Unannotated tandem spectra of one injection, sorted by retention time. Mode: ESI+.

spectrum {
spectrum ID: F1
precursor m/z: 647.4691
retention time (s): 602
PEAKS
647.3470  1
647.4698  100
}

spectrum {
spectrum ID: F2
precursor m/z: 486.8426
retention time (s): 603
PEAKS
133.0853  100
144.0773  36
166.0899  54
177.1127  80
188.1015  43
221.1402  27
289.1556  29
333.1853  42
375.2033  27
377.2146  35
421.2407  32
437.2305  28
481.2570  78
482.2673  26
}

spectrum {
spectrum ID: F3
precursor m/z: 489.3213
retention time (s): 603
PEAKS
133.0866  4
144.0768  2
166.0906  2
177.1119  5
289.1610  2
333.1847  4
377.2159  3
399.2631  1
421.2394  1
437.2384  1
471.3299  1
481.2635  2
487.3618  3
489.3208  100
}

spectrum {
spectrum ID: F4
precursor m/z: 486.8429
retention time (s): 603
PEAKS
133.0846  96
144.0757  86
166.0895  27
177.1123  100
178.1148  23
188.1036  30
221.1360  45
333.1869  48
375.1961  28
377.2129  38
419.2206  25
421.2376  40
437.2352  19
481.2603  58
}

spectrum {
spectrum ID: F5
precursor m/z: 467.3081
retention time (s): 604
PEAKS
124.0787  2
133.0863  5
177.1160  4
188.1077  2
221.1400  3
289.1616  3
333.1912  3
377.2126  4
464.3030  2
467.3077  100
}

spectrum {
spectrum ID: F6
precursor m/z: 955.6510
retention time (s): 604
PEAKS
133.0868  2
782.5073  3
955.6531  100
}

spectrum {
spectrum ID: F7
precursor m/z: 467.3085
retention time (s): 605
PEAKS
133.0859  4
144.0759  4
177.1089  5
333.1865  2
377.2118  2
378.2196  2
437.2369  2
463.2551  2
467.3079  100
}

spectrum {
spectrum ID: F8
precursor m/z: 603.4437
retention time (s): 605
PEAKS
483.3565  1
603.4442  100
}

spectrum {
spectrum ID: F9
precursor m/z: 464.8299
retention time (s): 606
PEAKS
133.0844  91
144.0771  84
166.0878  45
177.1110  100
221.1357  45
287.1454  41
289.1576  40
333.1882  79
377.2180  55
437.2362  51
463.2456  35
}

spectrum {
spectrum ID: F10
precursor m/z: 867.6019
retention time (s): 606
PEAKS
177.1113  1
867.6022  100
}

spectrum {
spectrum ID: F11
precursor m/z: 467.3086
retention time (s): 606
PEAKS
144.0799  4
333.1885  4
377.2104  4
467.3086  100
}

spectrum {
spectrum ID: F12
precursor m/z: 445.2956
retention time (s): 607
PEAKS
443.3374  5
445.2951  100
}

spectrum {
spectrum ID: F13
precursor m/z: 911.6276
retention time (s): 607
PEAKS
911.6287  100
}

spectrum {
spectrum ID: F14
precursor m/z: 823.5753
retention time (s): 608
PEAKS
133.0860  1
823.5759  100
}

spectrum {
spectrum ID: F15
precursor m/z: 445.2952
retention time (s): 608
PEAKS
133.0854  11
443.3361  10
445.2956  100
}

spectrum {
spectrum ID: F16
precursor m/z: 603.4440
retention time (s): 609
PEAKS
603.3159  7
603.4448  100
603.5378  4
}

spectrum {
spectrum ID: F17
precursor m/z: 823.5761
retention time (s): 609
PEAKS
133.0847  1
823.5756  100
}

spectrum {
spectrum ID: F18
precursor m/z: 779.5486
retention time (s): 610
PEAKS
779.4189  2
779.5490  100
}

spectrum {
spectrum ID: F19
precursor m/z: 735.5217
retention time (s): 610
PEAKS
184.0729  1
694.9578  1
735.5214  100
}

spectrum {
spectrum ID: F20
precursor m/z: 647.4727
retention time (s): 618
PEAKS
647.4731  100
}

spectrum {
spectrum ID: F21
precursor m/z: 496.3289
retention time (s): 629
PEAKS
377.2160  5
481.2534  4
496.3295  100
}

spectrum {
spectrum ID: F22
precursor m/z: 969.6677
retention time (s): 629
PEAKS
969.6669  100
}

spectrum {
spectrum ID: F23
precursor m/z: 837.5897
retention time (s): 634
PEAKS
133.0850  1
837.5898  100
}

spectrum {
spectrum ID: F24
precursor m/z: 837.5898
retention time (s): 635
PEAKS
133.0856  1
837.5904  100
}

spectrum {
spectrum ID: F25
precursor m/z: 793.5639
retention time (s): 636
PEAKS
184.0716  1
790.6087  1
791.4937  1
793.5638  100
}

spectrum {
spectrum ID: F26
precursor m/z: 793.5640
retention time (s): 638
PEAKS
177.1128  1
793.5657  100
}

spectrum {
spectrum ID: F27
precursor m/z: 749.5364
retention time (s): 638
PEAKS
184.0725  1
608.4900  1
609.4889  1
747.5271  1
749.5374  100
}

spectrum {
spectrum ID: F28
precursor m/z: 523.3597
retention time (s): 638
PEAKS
211.0921  5
267.1215  5
521.3382  14
523.3595  100
}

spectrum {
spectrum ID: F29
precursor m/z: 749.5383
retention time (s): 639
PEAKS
184.0715  1
749.5388  100
}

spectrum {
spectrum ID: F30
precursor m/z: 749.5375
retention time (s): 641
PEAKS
184.0718  4
749.5370  100
}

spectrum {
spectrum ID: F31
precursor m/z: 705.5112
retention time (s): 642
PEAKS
133.0866  1
184.0739  1
309.2764  1
311.2907  1
703.4700  1
705.5102  100
}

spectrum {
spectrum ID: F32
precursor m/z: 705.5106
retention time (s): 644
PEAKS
184.0730  8
309.2773  7
311.2909  8
703.4668  5
705.5111  100
}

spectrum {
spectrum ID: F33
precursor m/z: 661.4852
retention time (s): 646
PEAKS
311.2938  3
661.4854  100
}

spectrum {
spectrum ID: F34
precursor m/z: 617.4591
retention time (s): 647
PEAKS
161.0977  1
617.4592  100
}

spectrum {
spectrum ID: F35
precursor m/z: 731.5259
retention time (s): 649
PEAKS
184.0726  10
731.5254  100
}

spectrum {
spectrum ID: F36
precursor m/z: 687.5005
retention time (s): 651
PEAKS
184.0757  2
685.4905  5
687.5026  100
}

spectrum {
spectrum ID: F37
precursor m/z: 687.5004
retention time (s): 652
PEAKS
184.0772  4
685.4894  13
687.5004  100
}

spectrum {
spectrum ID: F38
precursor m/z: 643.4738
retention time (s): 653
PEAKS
227.1283  3
641.4574  7
643.4744  100
}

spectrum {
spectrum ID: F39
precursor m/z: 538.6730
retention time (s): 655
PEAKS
133.0914  61
536.5759  100
538.6700  92
}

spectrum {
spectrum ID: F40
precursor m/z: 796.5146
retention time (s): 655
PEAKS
133.0873  5
144.0778  11
166.0880  6
177.1128  10
184.0737  5
796.5142  100
}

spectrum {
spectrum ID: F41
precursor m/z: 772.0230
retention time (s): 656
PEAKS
133.0860  91
144.0774  100
166.0919  57
177.1109  76
184.0715  56
188.1008  35
221.1401  38
333.1865  37
377.2133  35
419.2264  36
421.2362  34
}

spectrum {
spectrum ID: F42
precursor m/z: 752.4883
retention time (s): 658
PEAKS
133.0848  7
144.0763  12
166.0889  5
188.1052  3
232.1289  3
283.2612  3
377.2120  3
421.2399  4
752.4874  100
}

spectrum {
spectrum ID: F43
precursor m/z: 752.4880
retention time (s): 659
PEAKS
133.0864  7
144.0742  5
166.0883  6
177.1101  5
188.1025  3
283.2599  8
289.1588  3
752.4877  100
}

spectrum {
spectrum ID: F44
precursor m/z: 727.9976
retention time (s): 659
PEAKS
117.0902  31
133.0857  95
144.0772  74
166.0898  62
177.1121  100
184.0719  40
188.1003  47
210.1182  29
221.1378  49
232.1328  32
333.1886  27
377.2133  45
419.2254  28
}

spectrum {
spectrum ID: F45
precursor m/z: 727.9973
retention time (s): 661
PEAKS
133.0856  100
144.0750  91
166.0891  77
177.1110  87
178.1181  28
184.0711  41
188.1043  70
210.1134  37
221.1381  67
265.1599  26
377.2145  33
441.3144  26
}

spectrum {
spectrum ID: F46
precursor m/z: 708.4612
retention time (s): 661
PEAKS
117.0899  2
133.0851  4
144.0758  5
166.0892  6
177.1116  8
232.1261  2
309.2800  3
311.2958  3
377.2154  2
705.5065  2
708.4630  100
}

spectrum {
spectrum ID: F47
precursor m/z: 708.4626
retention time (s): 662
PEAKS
133.0856  5
144.0768  2
166.0893  2
177.1133  3
188.1030  2
309.2773  5
311.2929  4
312.2928  1
333.1902  1
377.2147  2
421.2403  2
701.3855  1
705.5054  2
708.4624  100
}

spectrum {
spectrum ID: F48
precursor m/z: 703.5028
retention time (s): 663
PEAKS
131.0721  6
133.0879  15
144.0768  16
166.0898  8
177.1110  13
188.1023  8
221.1373  6
333.1859  6
377.2170  6
703.4954  100
}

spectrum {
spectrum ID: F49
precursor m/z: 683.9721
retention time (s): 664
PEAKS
133.0862  100
144.0758  89
166.0880  42
177.1125  47
188.1036  36
221.1367  25
232.1274  20
289.1632  25
311.2948  33
312.2998  25
333.1893  35
377.2125  30
378.2178  22
421.2400  28
}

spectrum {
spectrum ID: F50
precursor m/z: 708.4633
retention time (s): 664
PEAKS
133.0865  5
144.0756  5
166.0896  5
188.1019  5
221.1339  5
309.2775  14
310.2819  4
311.2921  16
312.2962  6
705.4927  5
706.4905  4
708.4614  100
}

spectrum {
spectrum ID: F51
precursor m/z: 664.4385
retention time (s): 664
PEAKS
133.0853  4
144.0772  5
166.0922  2
177.1105  2
283.2631  3
311.2894  5
333.1868  3
377.2171  2
661.4807  3
662.4728  2
664.4367  100
}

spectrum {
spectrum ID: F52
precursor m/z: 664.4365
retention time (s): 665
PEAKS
133.0856  4
144.0765  3
166.0882  2
177.1104  3
188.1029  3
221.1375  1
289.1663  1
311.2943  1
333.1854  1
377.2156  1
499.3627  1
661.4772  2
662.4705  1
664.4374  100
}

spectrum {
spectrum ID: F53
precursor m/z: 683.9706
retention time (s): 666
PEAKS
133.0847  94
134.0911  41
144.0760  100
154.1220  42
166.0885  62
177.1102  57
210.1136  43
283.2608  84
297.2756  70
311.2949  77
377.2160  42
484.3990  39
638.5064  67
}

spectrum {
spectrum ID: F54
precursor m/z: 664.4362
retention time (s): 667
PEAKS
133.0870  5
144.0762  2
166.0891  3
177.1106  4
188.0988  2
309.2780  1
311.2932  3
377.2131  2
421.2427  1
429.2749  1
657.3669  1
661.4881  1
664.4362  100
}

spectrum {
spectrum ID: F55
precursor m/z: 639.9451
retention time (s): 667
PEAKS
117.0938  21
133.0849  100
134.0868  19
144.0760  84
166.0896  97
177.1113  83
188.1024  39
210.1142  21
221.1385  29
333.1892  39
377.2134  55
421.2334  31
463.2589  18
513.3874  18
}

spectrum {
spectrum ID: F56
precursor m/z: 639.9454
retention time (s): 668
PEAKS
133.0857  100
144.0754  55
166.0887  52
177.1113  51
188.1012  28
199.1257  16
215.1261  18
221.1376  34
232.1242  15
265.1633  17
283.2614  15
377.2126  24
421.2398  29
543.3783  16
}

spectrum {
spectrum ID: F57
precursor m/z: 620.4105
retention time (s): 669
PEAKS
133.0857  3
144.0759  3
166.0887  3
177.1108  2
188.1006  2
221.1381  2
333.1906  1
377.2156  2
613.3405  2
617.4559  1
618.4606  1
620.4099  100
}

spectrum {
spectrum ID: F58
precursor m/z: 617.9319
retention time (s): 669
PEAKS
133.0857  100
144.0758  70
166.0890  63
177.1111  88
188.1023  32
210.1138  26
232.1269  29
333.1879  32
375.1937  22
377.2115  18
421.2376  17
469.3473  16
613.3371  17
615.4405  46
}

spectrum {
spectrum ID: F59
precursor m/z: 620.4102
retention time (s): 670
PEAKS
133.0848  3
144.0771  2
166.0894  2
177.1112  3
188.1010  1
199.0894  1
210.1151  1
221.1364  1
333.1879  2
377.2123  2
419.2238  1
422.2461  1
529.3775  1
620.4095  100
}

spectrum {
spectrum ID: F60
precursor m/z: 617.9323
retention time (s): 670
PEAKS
131.0694  21
133.0853  100
144.0758  90
166.0875  88
177.1120  94
178.1147  20
188.1046  40
210.1147  33
221.1379  26
333.1869  37
375.1970  24
377.2181  59
421.2381  42
613.3344  36
}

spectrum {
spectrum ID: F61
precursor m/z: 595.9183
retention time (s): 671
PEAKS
133.0860  64
144.0762  100
166.0890  59
177.1111  92
188.1019  39
215.1253  23
221.1369  43
239.1449  19
333.1875  30
377.2155  31
421.2383  35
463.2451  21
471.3246  22
569.3126  25
}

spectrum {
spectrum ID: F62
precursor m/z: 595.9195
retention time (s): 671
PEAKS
133.0863  100
144.0765  73
166.0887  46
177.1122  77
188.1011  59
210.1166  21
215.1278  25
221.1398  31
333.1861  37
377.2139  36
419.2233  30
421.2398  30
525.2877  17
569.3177  21
}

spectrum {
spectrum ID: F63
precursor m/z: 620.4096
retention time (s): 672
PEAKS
133.0864  5
166.0885  5
177.1131  4
333.1906  3
377.2137  6
617.4495  4
620.4099  100
}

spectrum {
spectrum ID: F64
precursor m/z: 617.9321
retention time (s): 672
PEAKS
133.0869  51
144.0757  39
166.0889  100
177.1106  38
615.4540  32
}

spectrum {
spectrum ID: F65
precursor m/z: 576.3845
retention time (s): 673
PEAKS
133.0863  4
144.0754  3
166.0894  2
177.1117  2
188.1026  1
210.1123  1
221.1399  1
289.1607  1
333.1907  1
377.2147  2
421.2392  1
499.3584  1
569.3167  1
576.3839  100
}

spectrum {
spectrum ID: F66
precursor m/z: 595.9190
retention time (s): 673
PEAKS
133.0847  65
144.0758  94
166.0902  47
177.1123  100
264.2648  27
333.1857  31
377.2161  27
421.2350  21
465.2716  23
}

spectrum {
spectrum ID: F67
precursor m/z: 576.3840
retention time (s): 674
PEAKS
133.0853  4
144.0761  2
166.0900  2
177.1130  2
199.0942  2
333.1860  1
377.2143  1
421.2362  1
525.2889  1
529.3688  1
567.3008  1
569.3128  2
570.3153  1
576.3838  100
}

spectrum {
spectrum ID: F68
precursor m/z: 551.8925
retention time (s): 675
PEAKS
133.0854  100
144.0770  60
166.0891  45
175.0941  17
177.1119  79
188.1020  20
211.0924  17
221.1396  17
333.1891  26
375.1967  13
377.2145  32
421.2370  23
481.2545  14
525.2891  17
}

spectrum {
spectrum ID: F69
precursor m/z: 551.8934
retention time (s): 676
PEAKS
133.0860  100
144.0763  71
166.0909  30
177.1108  73
178.1158  33
188.1011  22
210.1149  16
221.1355  22
333.1860  25
375.2000  20
377.2143  31
421.2366  30
463.2512  14
525.2848  32
}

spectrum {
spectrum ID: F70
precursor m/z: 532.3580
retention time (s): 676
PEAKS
133.0849  3
144.0757  4
177.1120  4
227.1259  1
333.1859  2
377.2123  2
421.2382  1
437.2371  1
463.2592  2
525.2822  3
532.3573  100
}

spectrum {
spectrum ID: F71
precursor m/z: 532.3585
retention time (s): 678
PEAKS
133.0859  3
144.0767  3
166.0878  1
177.1109  3
221.1362  2
289.1611  1
333.1875  1
377.2115  2
465.2634  1
481.2608  1
525.2856  2
526.2913  1
529.3723  1
532.3574  100
}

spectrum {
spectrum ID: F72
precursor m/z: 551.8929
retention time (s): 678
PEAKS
133.0855  100
144.0771  43
166.0896  43
177.1102  74
}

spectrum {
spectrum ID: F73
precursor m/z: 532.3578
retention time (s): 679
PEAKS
133.0857  4
166.0896  4
177.1130  4
421.2444  4
525.2900  3
532.3569  100
}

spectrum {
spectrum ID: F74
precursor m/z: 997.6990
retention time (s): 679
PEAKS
993.7249  3
997.6995  100
}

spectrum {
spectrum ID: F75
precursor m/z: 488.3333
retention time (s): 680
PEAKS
133.0852  7
481.2626  6
488.3305  100
}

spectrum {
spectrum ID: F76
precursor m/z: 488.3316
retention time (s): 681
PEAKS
133.0862  4
177.1095  6
221.1345  3
333.1855  3
481.2635  7
488.3311  100
}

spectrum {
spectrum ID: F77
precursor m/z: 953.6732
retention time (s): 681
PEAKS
133.0855  2
953.6733  100
}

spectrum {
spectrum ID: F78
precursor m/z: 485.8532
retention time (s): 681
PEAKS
133.0850  35
144.0769  46
177.1134  52
215.1259  26
377.2142  31
481.2631  100
482.2641  34
}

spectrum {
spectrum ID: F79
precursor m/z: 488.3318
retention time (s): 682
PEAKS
144.0772  5
166.0897  4
177.1096  2
481.2615  6
488.3319  100
}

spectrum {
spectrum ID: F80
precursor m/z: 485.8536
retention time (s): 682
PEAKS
133.0861  98
144.0777  100
177.1146  85
421.2364  46
437.2378  49
481.2595  89
}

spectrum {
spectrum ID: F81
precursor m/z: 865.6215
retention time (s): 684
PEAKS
177.1078  1
865.6198  100
}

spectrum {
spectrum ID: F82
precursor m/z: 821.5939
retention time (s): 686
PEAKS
818.6436  1
821.5954  100
}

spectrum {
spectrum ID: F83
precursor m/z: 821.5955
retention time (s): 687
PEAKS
133.0867  1
821.5956  100
}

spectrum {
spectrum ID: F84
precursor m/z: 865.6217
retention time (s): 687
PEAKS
865.6213  100
}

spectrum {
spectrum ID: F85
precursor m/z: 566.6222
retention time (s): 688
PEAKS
442.3537  5
564.6053  22
566.6217  100
}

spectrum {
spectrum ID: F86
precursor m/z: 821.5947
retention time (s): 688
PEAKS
820.5464  2
821.5955  100
822.0689  1
}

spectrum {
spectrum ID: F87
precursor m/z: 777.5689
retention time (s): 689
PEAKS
177.1111  1
184.0720  1
777.5690  100
}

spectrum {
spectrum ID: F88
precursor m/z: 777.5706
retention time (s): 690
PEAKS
133.0846  1
777.5704  100
}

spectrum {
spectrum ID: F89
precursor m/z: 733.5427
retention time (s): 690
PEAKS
184.0733  1
421.2124  1
731.4750  1
733.5433  100
}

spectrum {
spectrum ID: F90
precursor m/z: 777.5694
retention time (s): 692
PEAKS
184.0713  4
309.2780  4
775.5615  4
777.5698  100
}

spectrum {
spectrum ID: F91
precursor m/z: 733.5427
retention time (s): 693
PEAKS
733.5418  100
}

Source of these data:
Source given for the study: Homo sapiens
MS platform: maXis
Health: no asthma
Material: child mattress dust
Project: Mattress Dust
MassIVE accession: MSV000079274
